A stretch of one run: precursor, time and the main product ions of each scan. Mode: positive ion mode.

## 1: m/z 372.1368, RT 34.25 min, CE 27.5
66.046 = 100
97.006 = 24
97.009 = 16
98.985 = 15
66.045 = 15
68.929 = 11
327.079 = 10
252.120 = 9
309.894 = 9
167.150 = 8
52.918 = 8
62.898 = 8

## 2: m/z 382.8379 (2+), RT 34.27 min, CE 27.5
164.921 = 100
66.174 = 55
284.870 = 25
97.006 = 15
364.899 = 6
705.641 = 6
265.168 = 6
209.193 = 6
74.122 = 6
64.908 = 6
135.506 = 5
99.354 = 5
345.230 = 5
598.602 = 5
121.645 = 5
114.805 = 5
73.926 = 5
175.030 = 5
53.643 = 5
236.937 = 5
250.420 = 5
76.754 = 5

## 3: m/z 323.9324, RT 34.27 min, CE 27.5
149.024 = 100
97.007 = 99
57.071 = 47
91.951 = 32
151.062 = 31
101.097 = 29
127.951 = 28
101.060 = 26

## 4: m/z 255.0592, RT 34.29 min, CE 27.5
255.059 = 100
97.006 = 67
195.138 = 41
95.086 = 38
85.066 = 31
98.985 = 29
81.070 = 27
97.065 = 26
153.091 = 25
71.050 = 24
232.192 = 24
171.149 = 21
184.071 = 21
118.854 = 20
64.938 = 19
95.917 = 19
170.178 = 19
73.043 = 19
77.996 = 19

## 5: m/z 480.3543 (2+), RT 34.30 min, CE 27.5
97.007 = 100
90.977 = 86
282.906 = 67
342.964 = 54
763.964 = 47
86.724 = 46
412.178 = 45
108.635 = 44
355.322 = 43
164.921 = 42
121.341 = 41
93.383 = 41
375.082 = 40
82.336 = 38
764.725 = 37
265.814 = 36
92.156 = 36
95.607 = 35
260.770 = 35
103.426 = 33
77.315 = 33
79.054 = 31

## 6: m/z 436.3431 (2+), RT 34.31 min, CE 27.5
368.823 = 100
66.273 = 51
232.908 = 46
164.921 = 39
97.007 = 26
66.271 = 23
318.845 = 21
220.935 = 17
90.977 = 16
356.801 = 15
360.894 = 14
149.024 = 12
300.896 = 10
644.885 = 9
519.260 = 9
720.896 = 9
201.942 = 9
145.123 = 9
845.468 = 8
310.851 = 8
217.894 = 8
90.354 = 7

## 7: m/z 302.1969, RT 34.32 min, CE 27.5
102.092 = 100
302.196 = 74
97.007 = 58
164.921 = 40
207.814 = 20
86.988 = 20
91.885 = 17
76.949 = 16

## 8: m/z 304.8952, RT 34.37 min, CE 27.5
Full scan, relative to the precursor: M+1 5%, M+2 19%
90.977 = 100
97.007 = 14
164.921 = 6
220.154 = 5
141.996 = 5
130.948 = 4
152.861 = 4

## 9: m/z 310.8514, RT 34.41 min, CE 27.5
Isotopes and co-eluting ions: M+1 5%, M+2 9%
164.921 = 100
97.008 = 16
204.083 = 5
293.335 = 5
103.047 = 5
204.926 = 4

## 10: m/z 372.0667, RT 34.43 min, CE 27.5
65.989 = 100
97.008 = 21
98.985 = 18
97.005 = 15
327.077 = 15
174.992 = 12
304.380 = 10
357.418 = 9
253.090 = 9
316.932 = 9
74.984 = 9
276.818 = 9
82.071 = 8
125.894 = 8
274.880 = 8
54.957 = 7

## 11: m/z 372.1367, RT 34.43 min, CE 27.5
66.047 = 100
66.046 = 50
97.008 = 50
327.078 = 42
98.985 = 35
174.992 = 17
346.700 = 16
118.146 = 15
56.051 = 14
274.882 = 14
233.249 = 14
123.943 = 13
74.963 = 13
95.015 = 13

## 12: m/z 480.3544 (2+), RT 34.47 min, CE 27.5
97.006 = 100
90.977 = 37
382.157 = 36
826.197 = 30
207.135 = 29
753.195 = 29
113.416 = 28
220.562 = 28
848.494 = 28
439.591 = 28
349.530 = 27
174.838 = 26
213.239 = 26
221.197 = 26
77.106 = 25
310.807 = 25
143.600 = 25
84.796 = 25
73.063 = 23
88.394 = 22
68.561 = 22

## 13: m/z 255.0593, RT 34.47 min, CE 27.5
255.059 = 100
97.007 = 53
195.139 = 52
109.102 = 48
95.086 = 46
149.133 = 36
69.071 = 30
57.071 = 30
237.185 = 29
81.071 = 26
98.985 = 24
97.009 = 22
232.244 = 21
187.056 = 21
137.097 = 21
139.127 = 21
68.066 = 19

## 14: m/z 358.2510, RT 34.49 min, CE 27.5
91.055 = 100
149.024 = 39
97.007 = 39
215.083 = 37
164.921 = 36
222.880 = 25
90.977 = 25
176.085 = 16
335.884 = 15
239.753 = 14
80.898 = 14
123.048 = 14
159.108 = 13
53.893 = 13

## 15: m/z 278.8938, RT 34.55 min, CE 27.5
149.024 = 100
80.949 = 45
209.081 = 19
164.921 = 18
57.071 = 18
191.071 = 14
90.977 = 7
101.060 = 6
219.057 = 5
167.034 = 5
97.007 = 5
87.045 = 4

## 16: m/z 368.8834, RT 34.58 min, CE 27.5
327.079 = 100
164.921 = 89
318.846 = 57
232.908 = 53
360.893 = 46
300.835 = 28
90.977 = 17
97.007 = 15
306.280 = 14
341.862 = 8
62.044 = 6
331.985 = 6
95.046 = 5
351.379 = 5
73.948 = 5
133.838 = 5

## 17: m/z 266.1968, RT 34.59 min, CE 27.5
203.107 = 100
159.117 = 86
97.006 = 85
97.009 = 81
59.050 = 79
161.060 = 77
87.045 = 72
101.060 = 67
115.076 = 65
101.097 = 56
180.895 = 54
181.190 = 47
169.135 = 46
259.880 = 42
179.847 = 40
133.087 = 39
191.959 = 39

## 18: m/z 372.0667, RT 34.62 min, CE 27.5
65.995 = 100
65.997 = 65
97.007 = 52
98.985 = 38
327.078 = 17
334.109 = 16
334.922 = 15
174.993 = 14
105.891 = 14
300.790 = 14
136.133 = 13
100.992 = 13
131.952 = 12

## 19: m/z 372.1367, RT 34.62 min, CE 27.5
174.992 = 100
97.007 = 92
327.079 = 57
98.985 = 51
111.101 = 40
118.837 = 36
224.190 = 36
61.094 = 27

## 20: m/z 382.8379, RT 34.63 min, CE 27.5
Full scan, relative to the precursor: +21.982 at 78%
164.921 = 100
97.008 = 18
51.058 = 7
226.929 = 6
223.023 = 6
97.005 = 6
202.945 = 6
111.008 = 6
108.993 = 6
160.874 = 6

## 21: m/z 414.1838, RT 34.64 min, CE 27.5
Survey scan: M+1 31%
97.009 = 100
327.078 = 83
90.977 = 62
97.005 = 59
380.971 = 45
318.910 = 37
102.128 = 37
390.774 = 36
285.883 = 36
358.216 = 32
71.907 = 32
90.005 = 28

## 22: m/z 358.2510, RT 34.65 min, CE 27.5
91.055 = 100
149.024 = 55
164.921 = 43
90.977 = 27
97.009 = 26
97.006 = 25
215.084 = 24
222.880 = 20
271.146 = 15
154.072 = 15
209.081 = 14

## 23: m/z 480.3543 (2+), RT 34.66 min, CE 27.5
97.008 = 100
90.977 = 78
282.906 = 46
757.842 = 35
474.566 = 31
204.483 = 30
120.987 = 30
701.380 = 30
576.820 = 29
123.542 = 29
598.985 = 29
488.403 = 29
79.219 = 28
472.467 = 28
185.143 = 27
76.196 = 26
92.717 = 26
133.901 = 25
133.212 = 25
75.968 = 25
69.608 = 24
91.291 = 22

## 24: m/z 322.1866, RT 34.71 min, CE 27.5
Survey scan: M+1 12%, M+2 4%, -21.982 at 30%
66.067 = 100
97.006 = 33
187.097 = 28
157.050 = 14
284.810 = 13
56.042 = 11
72.917 = 10
199.169 = 10
129.055 = 10
298.170 = 10
116.098 = 9
50.072 = 8
79.098 = 8

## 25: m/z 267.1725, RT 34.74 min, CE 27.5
98.985 = 100
66.056 = 44
159.042 = 23
249.185 = 11
97.006 = 8
155.047 = 6
244.902 = 5
80.949 = 5
109.102 = 5
97.009 = 5
189.164 = 5
167.184 = 4
226.891 = 4
218.815 = 4
157.920 = 4
90.121 = 4
207.175 = 4
81.070 = 4
69.070 = 4
261.119 = 4
94.942 = 4
204.146 = 3

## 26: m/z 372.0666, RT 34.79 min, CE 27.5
97.007 = 100
327.078 = 96
174.993 = 59
98.985 = 40
209.097 = 38
268.018 = 34
310.150 = 33
141.087 = 33
66.992 = 32
90.977 = 31
86.038 = 30

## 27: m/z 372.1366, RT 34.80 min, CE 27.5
98.985 = 100
97.008 = 80
174.993 = 51
324.323 = 44
90.977 = 43
200.848 = 41
75.019 = 40
309.001 = 39
322.743 = 38
168.173 = 38
298.097 = 38

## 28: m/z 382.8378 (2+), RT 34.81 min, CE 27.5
164.921 = 100
65.794 = 50
65.792 = 35
284.870 = 24
97.006 = 23
97.009 = 11
138.061 = 8
688.811 = 7
380.950 = 7
329.659 = 7
111.935 = 7
313.443 = 6
90.977 = 6
60.424 = 6
484.026 = 6
146.733 = 6
413.751 = 6
171.930 = 6
94.094 = 6
75.434 = 6
78.008 = 6
199.684 = 6

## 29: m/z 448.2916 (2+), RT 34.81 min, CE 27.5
306.852 = 100
66.471 = 91
66.469 = 88
164.921 = 88
97.008 = 68
294.879 = 49
185.081 = 35
484.469 = 29
144.933 = 29
208.476 = 25
549.778 = 25
415.578 = 25
165.145 = 24
806.978 = 24
114.565 = 24
121.484 = 24
155.725 = 23
95.176 = 23
134.560 = 23
112.570 = 23
79.518 = 23
446.172 = 22

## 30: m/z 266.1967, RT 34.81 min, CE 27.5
59.050 = 100
97.007 = 99
87.045 = 79
161.060 = 75
159.117 = 73
101.060 = 56
115.076 = 50
203.107 = 47
56.988 = 29
163.203 = 29
145.082 = 29

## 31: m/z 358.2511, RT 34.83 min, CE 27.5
91.055 = 100
149.024 = 51
164.921 = 41
215.083 = 31
97.008 = 28
275.141 = 23
90.977 = 18
258.025 = 16
327.910 = 15
317.893 = 15
148.012 = 14
220.935 = 14
125.153 = 13
105.118 = 13
105.048 = 13

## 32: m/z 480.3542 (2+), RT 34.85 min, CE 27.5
97.007 = 100
344.755 = 46
164.921 = 44
673.259 = 44
724.076 = 41
335.758 = 41
879.035 = 37
541.202 = 37
228.374 = 36
142.480 = 35
90.977 = 34
294.877 = 34
231.859 = 34
236.078 = 34
371.244 = 33
79.237 = 33
365.316 = 33
110.383 = 32
644.905 = 32
93.664 = 31
99.055 = 31
99.300 = 30

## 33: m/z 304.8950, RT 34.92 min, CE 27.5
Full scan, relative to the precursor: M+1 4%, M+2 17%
90.977 = 100
97.007 = 12
192.035 = 4
55.075 = 4
213.118 = 4
98.893 = 4
105.008 = 4
274.101 = 4
101.084 = 4
51.000 = 4
141.075 = 3

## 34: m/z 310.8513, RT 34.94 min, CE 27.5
164.921 = 100
97.006 = 8
97.009 = 4
63.900 = 4
142.108 = 3
156.065 = 3

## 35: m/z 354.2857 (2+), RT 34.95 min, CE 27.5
103.076 = 100
66.082 = 49
97.007 = 25
59.050 = 13
66.083 = 13
164.921 = 10
101.060 = 9
87.045 = 9
90.977 = 9
351.508 = 8
101.097 = 8
567.367 = 8
636.989 = 7
594.781 = 7
263.587 = 7
346.501 = 6
66.993 = 6
152.353 = 6
50.192 = 6
57.853 = 6
70.759 = 6
134.470 = 6

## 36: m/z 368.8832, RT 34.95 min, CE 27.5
164.921 = 100
327.079 = 95
360.892 = 48
232.908 = 41
318.846 = 31
300.835 = 24
97.007 = 16
90.977 = 13
306.280 = 10
365.863 = 6
63.922 = 5
359.703 = 5
328.361 = 5
209.792 = 5
74.953 = 5

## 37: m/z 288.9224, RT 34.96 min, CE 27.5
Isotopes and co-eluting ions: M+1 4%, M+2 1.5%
90.977 = 100
220.935 = 16

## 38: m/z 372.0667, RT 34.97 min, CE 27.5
65.996 = 100
65.994 = 57
97.007 = 54
327.079 = 33
98.985 = 26
97.010 = 18
251.001 = 16
248.103 = 16
223.984 = 16
89.060 = 16
56.932 = 15
238.995 = 15
123.104 = 15
149.123 = 15
261.780 = 15
144.019 = 15
276.227 = 14
86.010 = 14
220.275 = 14
114.947 = 14
186.082 = 13
195.027 = 12

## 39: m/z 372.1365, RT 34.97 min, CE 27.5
97.009 = 100
97.006 = 95
327.078 = 82
98.985 = 75
90.977 = 58
279.207 = 53
174.992 = 51
251.000 = 50
249.217 = 47
334.854 = 46
141.836 = 45
223.876 = 43
172.920 = 43
57.940 = 43
95.086 = 42
87.957 = 39

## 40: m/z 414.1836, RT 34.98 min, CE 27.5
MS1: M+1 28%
327.078 = 100
97.008 = 71
90.977 = 59
164.921 = 51
80.949 = 43
369.126 = 35
334.085 = 34
84.937 = 33
208.831 = 32
244.902 = 32
269.273 = 31
287.872 = 31
117.868 = 31
185.158 = 30
88.869 = 29
185.091 = 29
66.036 = 27
74.912 = 27

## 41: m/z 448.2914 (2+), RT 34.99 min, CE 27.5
65.963 = 100
306.853 = 71
65.961 = 64
97.008 = 52
164.921 = 47
294.878 = 31
757.869 = 20
158.964 = 17
407.040 = 16
715.230 = 15
80.949 = 15
192.583 = 14
229.459 = 14
722.855 = 13
148.775 = 13
85.894 = 13
185.081 = 13
145.449 = 13
83.111 = 13
75.404 = 13
70.668 = 13
277.225 = 13

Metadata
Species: Homo sapiens
MS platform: Thermo Q Exactive Orbitrap
Run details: strain: TERT-hWA; material: Adipocyte spheroids; extract: hexane phase; time: day 19; method: hexane phase; reversed phase C18; positive mode; treatment: adipogenic differentiation cocktail
Data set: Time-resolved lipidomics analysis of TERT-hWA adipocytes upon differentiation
